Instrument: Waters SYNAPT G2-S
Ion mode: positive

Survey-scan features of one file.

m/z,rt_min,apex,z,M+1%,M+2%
615.956,3.70,3.6e4,1,13,-
667.478,3.70,2.0e4,2,70,-
623.451,3.70,1.9e4,2,67,-
430.389,3.70,1.8e4,1,28,-
549.917,3.70,1.5e4,-,-,-
726.022,3.75,2.8e4,1,16,-
747.533,3.75,2.8e4,1,40,-
527.402,3.75,1.8e4,-,-,-
338.342,3.80,5.7e5,1,20,-
321.315,3.80,3.5e4,1,23,-
217.018,3.80,3.1e4,-,-,-
127.148,3.80,1.5e4,-,-,-
419.315,3.80,1.5e4,1,30,-
659.983,3.93,4.0e4,-,-,-
593.944,3.93,2.8e4,1,12,-
549.416,3.93,2.6e4,-,-,-
645.466,3.93,2.0e4,2,67,-
638.470,3.93,1.8e4,-,-,-
601.440,3.93,1.7e4,-,-,-
413.266,3.98,1.2e5,-,-,-
681.494,3.98,5.1e4,2,75,-
429.240,3.98,4.6e4,-,-,-
725.521,3.98,3.7e4,1,36,-
441.298,4.03,8.8e4,-,-,-
615.455,4.03,5.2e4,1,28,-
748.034,4.03,2.2e4,-,-,-
660.483,4.13,1.8e4,1,12,-
219.175,4.33,4.0e4,-,-,-
414.269,4.33,2.7e4,-,-,-
442.300,4.33,2.4e4,1,19,-
457.272,4.61,4.5e4,-,-,-
338.108,4.61,3.6e4,-,-,-
455.313,4.61,1.8e4,-,-,-
728.521,4.77,1.9e4,-,-,-
754.537,4.95,4.4e4,-,-,-
778.538,4.95,4.1e4,-,-,-
792.493,4.95,1.8e4,1,47,-
679.511,5.00,3.3e4,1,28,-
701.558,5.05,4.4e4,1,38,-
739.515,5.05,2.4e4,-,-,-
723.541,5.05,1.7e4,-,-,-
804.554,5.10,5.9e4,1,50,14
842.509,5.10,2.2e4,1,51,22
704.522,5.15,3.6e5,1,34,7
742.478,5.15,1.0e5,1,41,14
726.507,5.15,5.5e4,1,41,-
754.537,5.25,3.9e5,1,40,8
792.494,5.25,1.2e5,1,40,-
776.520,5.25,5.6e4,-,-,-
549.488,5.38,5.9e4,-,-,-
780.554,5.43,7.2e5,1,39,8
730.538,5.43,4.5e5,1,36,7
818.510,5.43,1.7e5,1,42,18
768.493,5.43,9.0e4,1,39,15
802.535,5.43,8.8e4,1,47,-
752.520,5.43,5.7e4,1,39,-
184.074,5.43,2.6e4,-,-,-
830.569,5.43,1.5e4,-,-,-
599.504,5.53,1.7e5,1,36,-
655.470,5.53,1.0e5,-,-,-
313.273,5.53,2.2e4,-,-,-
756.553,5.63,8.2e5,1,39,8
794.509,5.63,2.0e5,1,42,15
778.536,5.63,1.0e5,1,41,-
625.519,5.63,2.0e4,1,42,-
575.504,5.68,1.2e5,1,38,-
631.470,5.68,3.1e4,-,-,-
780.553,5.73,2.5e5,1,41,-
806.569,5.73,1.2e5,1,45,11
818.510,5.73,7.1e4,-,-,-
802.535,5.73,4.0e4,-,-,-
844.525,5.73,3.5e4,1,50,23
828.550,5.73,1.9e4,-,-,-
718.538,5.86,1.7e4,-,-,-
365.136,5.91,1.8e5,1,20,-
337.105,5.96,2.3e5,-,-,-
768.554,5.96,3.6e4,1,60,-
782.569,6.01,2.4e5,1,42,10
820.524,6.01,7.0e4,1,43,15
804.552,6.01,3.5e4,1,48,-
601.519,6.11,3.0e5,1,34,-
625.519,6.11,6.3e4,1,40,19
575.503,6.11,4.6e4,1,40,-
832.586,6.11,2.5e4,-,-,-
657.486,6.11,2.4e4,1,42,-
756.554,6.16,7.9e6,1,42,8
369.351,6.16,5.8e5,1,24,-
794.511,6.16,5.6e5,1,38,13
778.536,6.16,3.6e5,1,38,9
730.539,6.16,5.5e4,1,38,-
719.459,6.16,1.5e4,-,-,-
184.073,6.21,1.5e5,-,-,-
745.557,6.21,2.7e4,-,-,-
703.574,6.26,1.7e6,1,35,6
741.530,6.26,4.0e5,1,35,-
725.556,6.26,3.9e5,-,-,-
806.570,6.34,5.7e6,1,43,8
828.550,6.34,5.8e5,1,42,10
844.527,6.39,7.1e5,1,42,14
706.538,6.44,1.1e6,1,31,6
